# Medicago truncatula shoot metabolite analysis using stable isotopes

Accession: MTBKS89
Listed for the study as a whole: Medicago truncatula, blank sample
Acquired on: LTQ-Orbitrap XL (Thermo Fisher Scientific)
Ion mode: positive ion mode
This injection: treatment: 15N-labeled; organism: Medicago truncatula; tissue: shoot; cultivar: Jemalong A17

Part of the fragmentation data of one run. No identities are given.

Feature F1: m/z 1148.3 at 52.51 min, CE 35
{ion 1131.1: 96, ion 1129.6: 94, ion 1128.3: 89, ion 1112.5: 61, ion 1102.7: 53, ion 1052.4: 52, ion 1012.7: 43, ion 976.1: 40, ion 952.7: 37, ion 923.7: 48, ion 905.5: 48, ion 901.5: 40, ion 883.6: 36, ion 869.7: 100, ion 856.0: 55, ion 827.6: 49, ion 778.7: 65, ion 687.7: 45, ion 683.5: 35, ion 636.6: 37, ion 474.2: 54, ion 341.1: 59}

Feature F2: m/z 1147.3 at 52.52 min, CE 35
{ion 1130.5: 38, ion 1129.5: 24, ion 1128.6: 100, ion 1119.2: 26, ion 1115.3: 29, ion 1111.6: 28, ion 1110.4: 42, ion 1087.5: 40, ion 1068.6: 20, ion 1059.9: 44, ion 1025.6: 21, ion 975.0: 24, ion 970.6: 28, ion 885.7: 46, ion 858.3: 33, ion 837.1: 54, ion 821.0: 24, ion 804.7: 19, ion 796.5: 32, ion 599.2: 23, ion 429.0: 61, ion 371.2: 29}

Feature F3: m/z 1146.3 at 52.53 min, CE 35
{ion 1111.4: 55, ion 1110.0: 53, ion 1087.7: 60, ion 1086.5: 60, ion 1085.9: 64, ion 1019.9: 38, ion 986.0: 36, ion 927.3: 33, ion 914.7: 59, ion 901.6: 45, ion 899.8: 65, ion 879.7: 38, ion 867.6: 100, ion 851.0: 40, ion 845.9: 32, ion 838.9: 40, ion 785.1: 32, ion 687.2: 32, ion 656.4: 31, ion 630.2: 54, ion 595.7: 36, ion 391.5: 38}

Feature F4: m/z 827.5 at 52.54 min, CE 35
{ion 550.4: 7, ion 549.4: 35, ion 548.6: 2, ion 547.4: 3, ion 520.4: 22, ion 519.4: 100, ion 331.3: 3}

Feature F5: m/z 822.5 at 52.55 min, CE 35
{ion 804.7: 71, ion 803.8: 33, ion 787.2: 29, ion 777.5: 41, ion 776.5: 41, ion 775.4: 23, ion 763.6: 34, ion 762.7: 24, ion 761.7: 27, ion 758.6: 37, ion 748.1: 34, ion 699.8: 26, ion 681.5: 29, ion 657.7: 30, ion 648.4: 24, ion 643.3: 28, ion 625.5: 100, ion 611.2: 26, ion 605.6: 24, ion 566.6: 23, ion 565.4: 50, ion 497.5: 53}

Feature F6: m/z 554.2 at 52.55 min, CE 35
{ion 537.4: 58, ion 536.6: 55, ion 535.4: 36, ion 518.8: 14, ion 509.5: 13, ion 508.7: 10, ion 495.5: 7, ion 493.4: 11, ion 480.4: 6, ion 463.3: 6, ion 423.0: 8, ion 421.3: 10, ion 381.2: 13, ion 371.0: 100, ion 355.1: 13, ion 345.0: 8, ion 327.5: 11, ion 325.3: 6, ion 287.2: 7, ion 267.2: 9, ion 251.1: 7, ion 223.2: 11}

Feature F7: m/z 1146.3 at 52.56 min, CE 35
{ion 1130.2: 66, ion 1111.6: 47, ion 1110.1: 96, ion 1103.5: 45, ion 1049.7: 37, ion 1017.3: 38, ion 1008.1: 56, ion 998.9: 58, ion 990.7: 36, ion 967.6: 100, ion 957.3: 36, ion 932.0: 50, ion 846.6: 40, ion 820.6: 44, ion 812.4: 61, ion 781.5: 47, ion 755.6: 83, ion 712.9: 36, ion 674.3: 39, ion 648.2: 50, ion 430.4: 45, ion 429.0: 48}

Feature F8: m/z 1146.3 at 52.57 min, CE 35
{ion 1130.2: 70, ion 1120.9: 45, ion 1112.7: 59, ion 1111.9: 100, ion 1102.5: 36, ion 1087.3: 46, ion 1061.7: 48, ion 1060.1: 52, ion 1025.9: 32, ion 1003.9: 40, ion 937.8: 78, ion 929.5: 47, ion 920.5: 48, ion 890.0: 56, ion 866.3: 37, ion 849.7: 30, ion 844.7: 43, ion 689.1: 49, ion 688.0: 32, ion 563.4: 38, ion 550.3: 29, ion 495.3: 34}

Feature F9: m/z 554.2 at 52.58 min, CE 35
{ion 537.3: 6, ion 536.3: 16, ion 535.4: 4, ion 534.8: 3, ion 518.9: 14, ion 371.0: 100, ion 355.1: 4}

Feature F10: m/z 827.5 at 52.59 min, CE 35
{ion 665.5: 2, ion 550.5: 3, ion 549.4: 69, ion 520.4: 7, ion 519.4: 100, ion 331.3: 3}

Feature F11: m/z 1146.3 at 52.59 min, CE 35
{ion 1129.6: 38, ion 1128.6: 100, ion 1117.9: 50, ion 1111.5: 37, ion 1110.2: 22, ion 1101.7: 29, ion 1096.7: 61, ion 1060.3: 17, ion 1042.4: 48, ion 946.8: 63, ion 899.5: 41, ion 872.9: 17, ion 868.9: 24, ion 868.2: 29, ion 855.0: 37, ion 836.4: 19, ion 831.5: 31, ion 812.9: 32, ion 807.6: 36, ion 768.8: 22, ion 649.6: 24, ion 640.4: 29}

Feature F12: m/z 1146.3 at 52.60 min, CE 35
{ion 1115.7: 48, ion 1114.9: 41, ion 1111.5: 74, ion 1087.7: 100, ion 1076.3: 37, ion 1032.1: 35, ion 947.9: 33, ion 932.1: 42, ion 920.0: 66, ion 905.8: 33, ion 869.6: 40, ion 855.9: 53, ion 849.6: 33, ion 828.0: 36, ion 823.7: 51, ion 810.0: 38, ion 802.2: 32, ion 757.3: 75, ion 679.9: 33, ion 669.6: 53, ion 626.4: 38, ion 429.1: 82}
